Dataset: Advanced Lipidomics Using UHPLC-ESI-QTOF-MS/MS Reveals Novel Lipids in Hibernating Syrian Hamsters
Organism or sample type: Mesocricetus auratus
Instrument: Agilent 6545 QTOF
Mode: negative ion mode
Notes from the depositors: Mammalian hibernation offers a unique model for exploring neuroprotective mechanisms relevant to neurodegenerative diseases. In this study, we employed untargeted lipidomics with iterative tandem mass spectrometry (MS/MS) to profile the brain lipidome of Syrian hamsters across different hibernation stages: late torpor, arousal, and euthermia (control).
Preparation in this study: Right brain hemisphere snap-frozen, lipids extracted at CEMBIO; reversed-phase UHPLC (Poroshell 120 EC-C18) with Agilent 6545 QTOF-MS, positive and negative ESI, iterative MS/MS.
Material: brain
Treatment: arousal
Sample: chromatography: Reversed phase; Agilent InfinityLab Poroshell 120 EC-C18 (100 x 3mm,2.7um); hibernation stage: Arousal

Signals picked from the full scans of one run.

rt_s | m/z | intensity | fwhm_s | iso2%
50 | 121.029 | 7.4e3 | 3 | -
51 | 135.044 | 1.4e4 | 2 | -
51 | 219.102 | 6.5e3 | 2 | -
51 | 193.090 | 6.3e3 | 3 | -
52 | 151.038 | 1.1e4 | 3 | -
52 | 368.059 | 2.1e4 | 3 | 5
52 | 352.064 | 8.8e3 | 2 | -
52 | 100.933 | 6.9e3 | 15 | -
52 | 214.145 | 6.2e3 | 3 | -
53 | 138.019 | 2.0e4 | 2 | -
53 | 293.175 | 8.7e3 | 2 | -
54 | 426.967 | 7.2e4 | 3 | 4
58 | 115.003 | 6.1e3 | 24 | -
58 | 179.070 | 2.1e4 | 3 | -
59 | 157.123 | 7.3e3 | 3 | -
59 | 249.149 | 6.5e3 | 4 | -
61 | 133.014 | 8.2e3 | 23 | -
64 | 473.218 | 2.0e4 | 3 | 5
67 | 171.139 | 6.0e3 | 3 | -
70 | 319.227 | 6.2e3 | 3 | -
89 | 199.170 | 2.6e4 | 3 | 2
98 | 568.267 | 5.8e3 | 4 | 7
100 | 225.185 | 7.2e3 | 4 | -
102 | 441.203 | 1.2e5 | 3 | 4
106 | 213.186 | 8.0e3 | 4 | -
113 | 122.969 | 6.9e4 | 119 | -
120 | 325.217 | 8.8e3 | 4 | 5
121 | 524.277 | 9.5e3 | 4 | 6
125 | 301.217 | 8.3e3 | 3 | -
126 | 500.277 | 8.4e3 | 4 | -
129 | 602.346 | 7.0e3 | 4 | 8
129 | 227.201 | 1.9e5 | 3 | 1
129 | 100.967 | 4.4e4 | 194 | -
130 | 524.278 | 4.8e4 | 4 | 5
130 | 168.972 | 8.8e3 | 186 | -
130 | 606.281 | 6.2e3 | 4 | -
132 | 277.217 | 8.1e3 | 6 | -
134 | 500.278 | 3.4e4 | 4 | 5
137 | 223.028 | 1.2e4 | 4 | 14
137 | 239.059 | 7.5e3 | 4 | 16
142 | 253.217 | 2.1e5 | 7 | -
144 | 327.234 | 3.6e6 | 3 | 2
144 | 283.243 | 2.6e4 | 3 | 3
144 | 409.235 | 2.3e4 | 4 | 4
144 | 655.472 | 6.9e3 | 2 | 13
144 | 427.212 | 6.9e3 | 3 | 13
144 | 554.346 | 6.8e3 | 4 | -
144 | 491.238 | 6.2e3 | 4 | 9
144 | 425.215 | 6.0e3 | 3 | -
149 | 241.217 | 2.2e4 | 7 | 3
154 | 398.265 | 7.9e3 | 643 | -
154 | 303.235 | 4.6e6 | 4 | 3
154 | 385.236 | 3.1e4 | 4 | 4
154 | 401.216 | 8.8e3 | 4 | 98
154 | 607.472 | 8.3e3 | 3 | 11
154 | 467.238 | 7.7e3 | 4 | -
154 | 629.454 | 6.7e3 | 3 | 10
155 | 580.361 | 6.4e3 | 4 | 9
156 | 554.346 | 4.2e4 | 4 | 6
156 | 241.217 | 9.2e4 | 4 | 1
156 | 542.291 | 6.1e3 | 4 | 8
160 | 279.233 | 4.2e5 | 4 | -
160 | 361.259 | 1.7e4 | 4 | 3
161 | 478.293 | 8.1e3 | 4 | -
161 | 452.277 | 1.7e4 | 4 | 4
166 | 580.362 | 2.6e4 | 4 | 6
167 | 406.296 | 1.5e4 | 3 | 5
168 | 329.248 | 4.4e4 | 4 | 3
169 | 267.232 | 2.4e4 | 4 | -
171 | 478.293 | 3.4e4 | 4 | 5
174 | 528.309 | 7.9e3 | 3 | 8
174 | 329.249 | 3.0e5 | 4 | 2
177 | 461.290 | 1.9e4 | 3 | 6
179 | 305.248 | 1.5e5 | 4 | 2
183 | 437.290 | 2.4e4 | 4 | 5
183 | 223.028 | 3.6e4 | 3 | -
183 | 239.059 | 2.1e4 | 3 | 16
183 | 313.078 | 1.1e4 | 3 | 18
183 | 224.028 | 6.1e3 | 3 | -
184 | 436.283 | 6.2e3 | 4 | -
184 | 255.234 | 3.7e6 | 4 | 2
184 | 337.235 | 2.8e4 | 4 | 5
184 | 511.473 | 1.0e4 | 3 | 9
184 | 419.239 | 8.3e3 | 4 | -
184 | 353.216 | 7.2e3 | 4 | 65
188 | 355.263 | 1.3e4 | 3 | 5
189 | 305.249 | 1.0e5 | 3 | 3
190 | 358.295 | 1.4e4 | 4 | 5
192 | 462.298 | 2.0e4 | 4 | 6
196 | 281.250 | 4.9e6 | 5 | -
196 | 363.251 | 4.0e4 | 4 | -
196 | 563.504 | 1.8e4 | 3 | 10
196 | 445.254 | 1.3e4 | 4 | -
196 | 379.231 | 1.2e4 | 5 | 60
196 | 527.257 | 6.8e3 | 5 | 10
198 | 331.265 | 8.2e5 | 3 | 2
201 | 384.311 | 3.7e4 | 5 | 4
204 | 389.291 | 3.0e5 | 3 | 3
204 | 349.275 | 6.1e3 | 4 | -
205 | 269.248 | 2.9e4 | 4 | 2
